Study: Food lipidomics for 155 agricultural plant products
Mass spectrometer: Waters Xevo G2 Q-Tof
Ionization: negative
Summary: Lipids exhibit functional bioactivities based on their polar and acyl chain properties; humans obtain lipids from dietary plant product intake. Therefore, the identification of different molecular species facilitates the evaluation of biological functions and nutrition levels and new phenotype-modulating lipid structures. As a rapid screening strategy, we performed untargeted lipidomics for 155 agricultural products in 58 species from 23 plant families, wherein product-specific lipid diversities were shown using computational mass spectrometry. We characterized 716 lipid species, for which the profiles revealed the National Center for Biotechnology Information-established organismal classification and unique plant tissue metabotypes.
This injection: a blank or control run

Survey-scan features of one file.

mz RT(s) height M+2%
160.842 5 7.4e2 -
162.839 5 5.2e2 -
182.923 6 6.7e2 -
134.865 6 1.1e3 -
187.860 6 5.9e2 -
187.863 7 6.6e2 -
210.951 8 1.0e3 -
298.997 8 7.2e2 -
206.976 8 6.1e2 -
136.862 8 5.3e2 -
162.839 9 5.8e2 -
210.948 10 7.2e2 -
178.840 11 2.3e3 -
187.860 11 5.8e2 -
134.866 12 9.3e2 -
160.843 12 6.5e2 -
210.951 13 7.8e2 -
180.922 15 8.4e2 -
129.974 15 1.0e3 -
146.965 16 2.8e3 -
180.840 17 1.3e3 -
178.842 17 2.2e3 -
187.864 19 6.4e2 -
109.039 21 9.0e2 -
160.844 21 6.6e2 -
189.858 21 5.8e2 -
187.861 21 6.0e2 -
322.718 22 8.4e2 -
162.839 23 5.4e2 -
180.924 24 1.4e3 -
232.765 24 8.2e2 -
134.864 25 1.4e3 -
182.921 25 1.3e3 -
132.868 25 9.6e2 -
276.744 25 5.5e2 -
136.865 25 5.9e2 -
320.713 25 5.1e2 -
322.720 26 5.8e2 -
182.926 27 5.9e2 -
178.977 28 5.1e2 -
160.842 28 5.6e2 -
162.839 29 5.0e2 -
210.948 30 8.9e2 -
141.871 30 7.5e2 -
206.974 31 6.2e2 -
160.842 31 6.2e2 -
182.925 32 8.8e2 -
210.950 33 1.0e3 -
168.898 33 6.8e2 -
132.868 34 7.4e2 -
162.841 35 7.0e2 -
187.860 36 5.2e2 -
187.863 37 7.6e2 -
162.836 38 5.1e2 -
189.863 39 5.2e2 -
176.843 39 1.2e3 -
341.043 40 6.1e2 -
293.176 40 9.9e2 -
180.924 40 9.0e2 -
162.840 41 1.2e3 -
180.840 41 1.2e3 -
210.947 41 7.3e2 -
162.836 41 6.2e2 -
189.857 43 6.5e2 -
180.921 43 6.3e2 -
160.840 43 7.0e2 -
162.840 44 7.3e2 -
180.837 45 8.8e2 -
180.925 45 6.9e2 -
178.978 45 5.5e2 -
134.867 45 6.3e2 -
180.841 46 7.9e2 -
109.042 47 8.6e2 -
322.716 48 6.2e2 -
134.864 49 6.9e2 -
134.867 51 8.6e2 -
180.923 51 6.7e2 -
170.871 51 6.0e2 -
109.041 52 7.0e2 -
162.840 52 6.4e2 -
187.861 53 7.9e2 -
320.716 54 5.9e2 -
210.947 55 6.5e2 -
320.717 55 6.0e2 -
176.844 56 1.1e3 -
182.920 57 6.5e2 -
189.859 57 5.8e2 -
320.723 58 5.6e2 -
160.842 58 7.2e2 -
182.922 61 7.3e2 -
180.924 63 7.8e2 -
320.716 63 6.8e2 -
162.841 63 5.4e2 -
109.042 64 6.9e2 -
210.951 65 8.6e2 -
187.863 66 7.6e2 -
143.863 66 5.4e2 -
180.841 66 9.1e2 -
141.867 67 5.1e2 -
180.926 68 8.8e2 -
180.919 70 6.2e2 -
132.867 70 5.7e2 -
160.842 71 8.1e2 -
189.858 72 5.7e2 -
134.864 72 5.2e2 -
180.839 73 8.3e2 -
141.869 73 5.7e2 -
210.948 76 8.2e2 -
109.042 76 1.2e3 -
143.864 77 5.2e2 -
180.923 78 6.1e2 -
162.838 79 6.4e2 -
180.840 79 1.1e3 -
189.855 81 5.5e2 -
162.840 85 7.8e2 -
187.862 88 6.8e2 -
109.039 89 8.2e2 -
180.921 90 5.4e2 -
189.858 92 1.2e3 -
210.951 92 5.8e2 -
187.863 94 7.4e2 -
142.887 94 5.7e2 -
180.923 95 6.1e2 -
210.947 95 5.2e2 -
162.840 95 8.9e2 -
322.715 95 7.3e2 -
667.060 96 9.5e2 -
666.059 98 2.3e3 -
141.867 98 6.0e2 -
176.846 99 1.1e3 -
143.866 99 5.2e2 -
180.924 99 8.0e2 -
189.857 100 5.6e2 -
210.947 101 5.9e2 -
176.843 101 1.9e3 -
206.970 102 8.5e2 -
253.002 103 5.8e2 -
320.718 103 5.2e2 -
187.862 104 1.1e3 -
180.843 105 9.6e2 -
210.949 105 9.7e2 -
141.869 105 6.9e2 -
162.840 106 7.3e2 -
485.282 107 2.0e4 5
134.867 110 5.5e2 -
187.861 110 6.9e2 -
320.716 110 5.5e2 -
162.836 111 5.8e2 -
141.865 113 5.2e2 -
180.924 114 5.7e2 -
132.868 115 5.9e2 -
160.844 115 9.6e2 -
160.842 116 8.1e2 -
187.863 118 8.9e2 -
141.873 118 8.1e2 -
144.882 118 5.1e2 -
187.859 120 1.0e3 -
180.923 122 7.3e2 -
180.840 122 1.3e3 -
187.861 122 8.2e2 -
109.041 122 7.7e2 -
141.866 123 5.4e2 -
162.838 123 8.6e2 -
187.858 124 1.1e3 -
160.843 126 9.8e2 -
189.859 126 6.6e2 -
180.920 128 5.6e2 -
600.346 129 8.7e2 -
662.345 129 7.1e2 -
180.838 129 1.1e3 -
600.336 129 8.2e2 -
610.372 130 1.3e4 11
550.348 130 1.3e3 -
160.840 134 1.0e3 -
109.039 134 6.1e2 -
178.841 135 2.8e3 -
189.857 135 6.8e2 -
219.847 136 7.1e2 -
187.862 137 1.1e3 -
141.869 138 5.2e2 -
109.042 138 6.5e2 -
160.844 138 1.1e3 -
610.380 139 5.8e2 -
320.712 140 5.7e2 -
180.839 140 1.3e3 -
187.858 141 1.2e3 -
189.858 141 8.5e2 -
141.867 143 5.4e2 -
143.863 145 5.7e2 -
162.837 146 7.8e2 -
141.868 147 6.2e2 -
180.916 147 6.1e2 -
189.859 150 6.7e2 -
141.869 151 7.2e2 -
160.841 151 1.0e3 -
162.840 152 1.1e3 -
168.884 153 6.4e2 -
189.857 153 5.9e2 -
176.843 154 1.4e3 -
189.860 155 1.2e3 -
320.717 156 5.0e2 -
160.843 157 9.8e2 -
144.881 157 5.0e2 -
160.841 158 8.0e2 -
187.861 159 1.0e3 -
109.039 160 8.4e2 -
221.843 161 5.8e2 -
219.845 161 7.9e2 -
197.808 162 5.8e2 -
176.843 162 1.6e3 -
322.715 163 6.0e2 -
162.840 163 1.1e3 -
141.865 163 7.3e2 -
465.307 165 5.6e2 -
168.884 165 5.1e2 -
189.854 165 8.6e2 -
141.866 169 6.5e2 -
322.714 169 5.4e2 -
109.041 169 6.6e2 -
187.861 170 9.2e2 -
168.891 171 5.0e2 -
162.839 171 1.1e3 -
219.843 172 9.6e2 -
693.441 172 5.8e2 -
141.865 172 7.3e2 -
195.812 173 5.3e2 -
695.475 174 5.5e2 -
219.846 175 6.6e2 -
189.859 176 6.2e2 -
197.804 176 5.6e2 -
160.842 177 1.2e3 -
221.838 177 6.5e2 -
180.922 178 6.3e2 -
671.467 179 5.0e2 -
180.839 180 1.3e3 -
219.845 180 6.7e2 -
162.838 180 9.6e2 -
320.716 181 5.6e2 -
160.842 181 1.1e3 -
189.862 181 5.3e2 -
141.868 184 7.4e2 -
195.809 185 5.3e2 -
189.860 187 5.3e2 -
195.813 187 6.9e2 -
142.882 188 5.6e2 -
141.868 190 6.8e2 -
671.463 191 6.0e2 -
219.843 191 6.7e2 -
164.834 191 5.2e2 -
180.838 192 9.1e2 -
160.843 192 1.5e3 -
197.808 192 9.2e2 -
187.859 192 6.9e2 -
199.803 193 5.5e2 -
109.040 193 7.5e2 -
180.842 194 1.2e3 -
219.846 195 7.1e2 -
195.815 195 6.5e2 -
320.719 196 5.3e2 -
671.464 198 8.3e2 -
168.888 198 5.1e2 -
180.839 198 1.1e3 -
160.843 198 8.8e2 -
283.263 199 6.6e2 -
141.867 199 6.0e2 -
219.843 201 6.3e2 -
322.718 201 5.1e2 -
189.858 202 7.4e2 -
187.861 202 8.0e2 -
197.809 205 1.2e3 -
696.467 205 5.2e2 -
221.840 207 5.7e2 -
162.839 207 1.0e3 -
160.843 209 1.0e3 -
255.824 209 5.1e2 -
162.841 210 1.0e3 -
669.447 210 7.6e2 -
180.840 211 1.2e3 -
199.804 211 6.6e2 -
221.842 213 6.4e2 -
219.847 214 8.5e2 -
187.861 214 7.5e2 -
189.861 215 8.2e2 -
195.810 216 9.1e2 -
197.809 216 8.2e2 -
671.472 217 6.2e2 -
199.804 218 5.3e2 -
109.040 221 8.6e2 -
221.839 221 9.9e2 -
189.859 222 6.4e2 -
197.806 222 1.1e3 -
162.838 222 7.0e2 -
322.713 224 6.0e2 -
189.863 224 6.0e2 -
187.858 226 5.3e2 -
144.876 226 5.3e2 -
671.471 226 5.7e2 -
221.842 229 6.5e2 -
162.839 229 8.4e2 -
219.844 230 6.4e2 -
195.811 231 1.0e3 -
671.456 232 6.5e2 -
187.860 232 6.2e2 -
180.840 232 1.2e3 -
219.849 232 5.7e2 -
257.822 232 5.1e2 -
322.713 233 8.8e2 -
671.467 233 5.8e2 -
259.818 233 5.6e2 -
109.040 235 9.9e2 -
160.842 237 1.0e3 -
195.811 239 7.7e2 -
178.842 241 2.6e3 -
109.040 242 1.2e3 -
673.477 243 7.0e2 -
176.843 243 1.8e3 -
180.839 247 1.2e3 -
219.844 247 9.0e2 -
199.805 248 5.0e2 -
671.459 248 6.7e2 -
160.840 249 1.1e3 -
195.813 249 8.7e2 -
221.842 249 5.7e2 -
187.860 250 9.2e2 -
144.882 250 5.8e2 -
137.008 250 5.2e2 -
671.463 250 6.0e2 -
320.715 251 6.3e2 -
130.039 252 6.9e2 -
216.907 253 5.2e2 -
672.453 253 5.3e2 -
197.808 253 1.2e3 -
189.858 253 5.3e2 -
221.844 255 6.1e2 -
187.859 256 9.1e2 -
195.812 256 7.1e2 -
255.824 256 5.8e2 -
199.806 256 7.9e2 -
695.472 256 6.5e2 -
142.880 258 6.2e2 -
669.450 258 5.1e2 -
141.867 259 5.6e2 -
322.710 260 5.4e2 -
164.835 261 6.1e2 -
195.811 262 8.8e2 -
199.804 262 6.6e2 -
257.817 262 6.2e2 -
221.844 262 5.6e2 -
109.040 264 1.0e3 -
195.813 265 1.0e3 -
221.843 265 6.5e2 -
671.465 266 7.3e2 -
320.716 266 5.5e2 -
160.842 266 1.1e3 -
180.837 267 9.9e2 -
144.882 267 5.1e2 -
139.008 268 9.1e2 -
219.846 269 1.2e3 -
142.881 269 5.6e2 -
669.450 269 5.6e2 -
162.833 271 5.4e2 -
221.841 271 7.1e2 -
109.039 272 7.8e2 -
695.468 272 5.4e2 -
160.843 273 9.2e2 -
197.808 274 1.3e3 -
320.718 274 6.2e2 -
162.838 274 6.8e2 -
199.801 275 6.7e2 -
160.840 275 7.4e2 -
195.810 276 1.0e3 -
221.838 277 5.9e2 -
199.805 277 8.5e2 -
219.845 278 9.5e2 -
322.719 278 5.2e2 -
160.841 278 7.7e2 -
669.452 278 5.8e2 -
571.494 279 1.2e3 -
671.461 279 6.0e2 -
581.526 280 3.6e3 -
598.515 280 1.7e3 -
180.840 280 1.4e3 -
571.497 280 1.5e3 36
195.807 280 7.4e2 -
671.470 280 5.8e2 -
599.526 281 5.9e2 -
199.808 282 5.5e2 -
162.839 282 7.2e2 -
160.843 285 6.2e2 -
255.821 286 5.4e2 -
109.040 288 8.8e2 -
160.840 289 6.5e2 -
187.941 289 5.3e2 -
221.837 289 6.2e2 -
320.718 289 6.8e2 -
195.806 290 7.0e2 -
671.464 290 5.2e2 -
160.842 293 5.2e2 -
197.807 294 1.4e3 -
255.820 294 5.2e2 -
